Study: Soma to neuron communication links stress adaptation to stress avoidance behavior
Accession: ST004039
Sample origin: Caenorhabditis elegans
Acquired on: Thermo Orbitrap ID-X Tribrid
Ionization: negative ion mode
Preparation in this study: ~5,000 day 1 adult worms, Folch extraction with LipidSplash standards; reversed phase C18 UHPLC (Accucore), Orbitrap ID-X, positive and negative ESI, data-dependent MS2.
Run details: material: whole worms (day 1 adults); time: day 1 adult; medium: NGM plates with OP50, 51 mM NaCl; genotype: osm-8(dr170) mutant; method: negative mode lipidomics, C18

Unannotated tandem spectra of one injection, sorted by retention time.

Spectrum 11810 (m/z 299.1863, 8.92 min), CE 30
  59.014;857
  87.009;614
  100.865;285
  109.064;320
  217.004;613
  240.946;300
  281.213;300
  299.189;999

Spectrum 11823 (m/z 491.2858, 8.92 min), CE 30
  59.014;999
  70.014;331
  173.048;417
  268.202;439

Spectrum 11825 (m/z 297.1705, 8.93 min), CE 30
  297.136;65
  297.203;100
  297.244;999
  297.282;217

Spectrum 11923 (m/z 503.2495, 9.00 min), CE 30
  59.014;999
  97.066;405
  101.091;343
  127.850;366

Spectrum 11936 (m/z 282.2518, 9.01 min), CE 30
  52.941;71
  155.157;60
  282.252;999

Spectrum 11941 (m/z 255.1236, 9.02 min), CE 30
  158.982;590
  255.124;999

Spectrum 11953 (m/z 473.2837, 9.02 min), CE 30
  55.977;97
  59.014;475
  61.988;114
  68.989;114
  143.071;105
  159.889;104
  473.282;999

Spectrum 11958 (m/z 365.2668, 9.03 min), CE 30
  62.194;206
  69.187;220
  83.323;267
  201.025;265
  283.264;999

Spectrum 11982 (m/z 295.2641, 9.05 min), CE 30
  64.224;120
  295.263;999

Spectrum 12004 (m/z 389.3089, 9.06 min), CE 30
  59.014;999
  74.515;65
  87.009;146
  87.659;62
  114.837;62
  126.737;67
  232.309;65

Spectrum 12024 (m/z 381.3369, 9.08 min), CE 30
  59.014;230
  82.090;211
  217.004;344
  381.331;999

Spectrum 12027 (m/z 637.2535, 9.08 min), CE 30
  451.208;644
  561.203;999
  577.231;736

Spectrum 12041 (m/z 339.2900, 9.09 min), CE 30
  326.231;80
  339.291;999

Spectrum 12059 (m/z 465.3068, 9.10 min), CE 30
  59.014;999
  61.988;671
  77.985;252
  140.973;229
  196.047;243
  199.892;220
  332.774;250

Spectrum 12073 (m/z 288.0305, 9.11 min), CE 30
  54.016;24
  59.014;999
  118.926;27
  167.936;29
  203.972;123
  227.972;143
  228.983;28

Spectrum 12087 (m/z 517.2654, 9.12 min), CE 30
  55.996;591
  59.014;999
  61.989;550
  143.071;562
  323.310;597
  509.871;699

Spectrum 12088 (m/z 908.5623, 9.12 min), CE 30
  105.549;71
  141.017;999
  199.667;64
  227.406;67
  718.188;60

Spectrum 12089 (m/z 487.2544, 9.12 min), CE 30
  59.014;999
  60.154;503
  80.267;640
  81.210;530
  105.192;599
  183.628;529
  326.205;487

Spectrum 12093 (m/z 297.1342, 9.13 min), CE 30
  215.092;999

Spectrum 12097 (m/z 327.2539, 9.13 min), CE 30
  59.014;492
  76.970;211
  195.242;182
  304.312;197
  305.125;258
  327.256;999

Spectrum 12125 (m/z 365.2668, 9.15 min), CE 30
  59.014;307
  81.870;218
  183.076;197
  196.860;186
  283.264;999
  349.283;223

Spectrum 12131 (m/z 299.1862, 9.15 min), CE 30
  56.987;265
  59.014;533
  87.009;510
  97.066;302
  217.004;999
  299.190;910

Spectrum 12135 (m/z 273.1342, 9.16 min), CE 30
  59.014;923
  87.009;498
  108.964;200
  213.076;899
  273.136;999

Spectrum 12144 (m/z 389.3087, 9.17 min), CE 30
  59.014;999
  87.008;125
  101.588;75
  262.517;72

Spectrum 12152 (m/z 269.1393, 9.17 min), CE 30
  59.014;999

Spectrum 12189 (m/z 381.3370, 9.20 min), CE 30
  118.857;553
  140.819;618
  164.192;603
  182.913;543
  217.004;999

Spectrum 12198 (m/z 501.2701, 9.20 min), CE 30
  59.014;999
  101.431;274
  113.061;472
  171.886;267

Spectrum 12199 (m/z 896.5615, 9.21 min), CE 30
  130.550;67
  141.017;999
  232.854;73

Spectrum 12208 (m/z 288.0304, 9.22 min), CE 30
  59.014;999
  185.964;53
  203.973;137
  211.907;24
  227.973;180
  228.981;57
  246.304;24

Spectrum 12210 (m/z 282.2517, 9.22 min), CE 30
  50.574;90
  53.841;74
  84.215;69
  95.415;74
  113.019;70
  197.713;74
  282.252;999

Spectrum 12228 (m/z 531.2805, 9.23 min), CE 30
  59.014;999
  60.211;687
  77.499;798
  287.259;707

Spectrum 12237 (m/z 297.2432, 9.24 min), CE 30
  59.014;63
  297.243;999

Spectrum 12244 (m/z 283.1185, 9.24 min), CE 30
  282.251;26
  283.155;11
  283.194;21
  283.264;999

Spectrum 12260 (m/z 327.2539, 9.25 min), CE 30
  54.897;182
  59.014;482
  327.257;999

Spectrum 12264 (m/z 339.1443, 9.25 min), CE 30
  70.338;983
  140.863;999

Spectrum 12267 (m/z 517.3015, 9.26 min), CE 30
  59.014;999
  87.009;566
  97.066;507

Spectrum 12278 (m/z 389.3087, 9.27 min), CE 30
  59.014;999
  143.073;70
  283.743;58
  341.859;60

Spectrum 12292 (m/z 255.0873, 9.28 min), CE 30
  145.915;999

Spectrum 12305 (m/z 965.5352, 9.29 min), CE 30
  152.996;57
  241.012;247
  283.264;195
  301.218;196
  344.831;43
  419.260;78
  581.311;81
  883.534;999
  884.542;126

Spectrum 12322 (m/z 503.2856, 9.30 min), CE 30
  59.014;999
  59.975;358
  87.003;400
  217.248;527
  224.768;442

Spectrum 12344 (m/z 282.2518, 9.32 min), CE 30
  55.969;80
  60.877;68
  91.444;79
  109.741;83
  274.605;89
  282.252;999

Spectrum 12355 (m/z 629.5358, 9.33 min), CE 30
  72.601;811
  77.469;762
  83.611;806
  105.832;741
  124.410;839
  189.084;892
  254.133;999
  553.596;798

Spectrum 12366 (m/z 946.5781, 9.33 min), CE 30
  141.017;999
  436.652;67
  493.043;57
  730.431;55

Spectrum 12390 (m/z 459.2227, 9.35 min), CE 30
  59.014;999
  66.892;288
  120.059;424
  151.134;309
  208.171;343
  335.812;327

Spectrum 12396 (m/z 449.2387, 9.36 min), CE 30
  58.914;769
  59.014;999
  87.009;905
  205.873;800

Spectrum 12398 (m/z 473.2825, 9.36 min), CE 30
  59.014;301
  87.009;92
  97.066;78
  143.094;80
  345.268;76
  473.282;999

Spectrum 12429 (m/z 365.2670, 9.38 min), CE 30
  71.947;249
  77.095;213
  121.029;202
  283.262;999
  365.265;251

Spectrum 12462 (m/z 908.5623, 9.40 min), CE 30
  109.588;53
  141.017;999
  209.487;52
  262.634;63
  330.004;56
  893.860;62

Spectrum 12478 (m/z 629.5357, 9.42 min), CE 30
  243.172;999
  437.550;904
  578.500;915

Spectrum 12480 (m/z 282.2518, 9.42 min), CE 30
  54.431;64
  282.252;999

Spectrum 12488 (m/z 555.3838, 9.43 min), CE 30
  74.959;27
  402.456;28
  412.840;27
  555.385;999

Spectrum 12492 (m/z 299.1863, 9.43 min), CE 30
  59.014;999
  87.009;396
  217.004;500
  299.189;632

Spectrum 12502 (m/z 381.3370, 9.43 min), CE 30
  59.014;999
  217.006;856
  222.961;884

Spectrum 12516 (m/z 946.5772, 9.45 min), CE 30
  134.958;27
  141.017;999
  301.219;49

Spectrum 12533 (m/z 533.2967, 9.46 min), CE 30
  59.014;999
  97.066;889
  99.045;561
  313.090;563
  408.424;553

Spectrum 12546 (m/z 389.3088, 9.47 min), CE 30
  59.014;999
  87.009;63
  119.138;47
  215.777;56

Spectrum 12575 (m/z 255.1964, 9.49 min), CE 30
  127.077;40
  255.197;999

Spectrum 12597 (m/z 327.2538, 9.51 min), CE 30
  59.014;478
  87.008;225
  113.060;204
  327.257;999

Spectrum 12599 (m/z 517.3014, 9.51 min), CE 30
  59.014;999
  87.009;252
  99.936;274
  113.060;322
  145.051;251

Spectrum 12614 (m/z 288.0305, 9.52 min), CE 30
  59.014;999
  61.957;22
  165.902;21
  185.964;42
  203.973;104
  227.973;152
  228.980;38
  250.150;19

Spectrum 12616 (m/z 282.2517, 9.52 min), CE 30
  83.051;82
  96.079;83
  116.885;88
  197.026;76
  282.252;999

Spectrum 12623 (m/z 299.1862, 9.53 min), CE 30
  59.014;836
  87.009;584
  90.016;300
  121.028;310
  157.936;310
  171.805;324
  217.003;578
  299.189;999

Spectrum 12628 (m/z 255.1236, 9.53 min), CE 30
  255.124;13
  255.163;8
  255.197;133
  255.232;999
  255.261;12
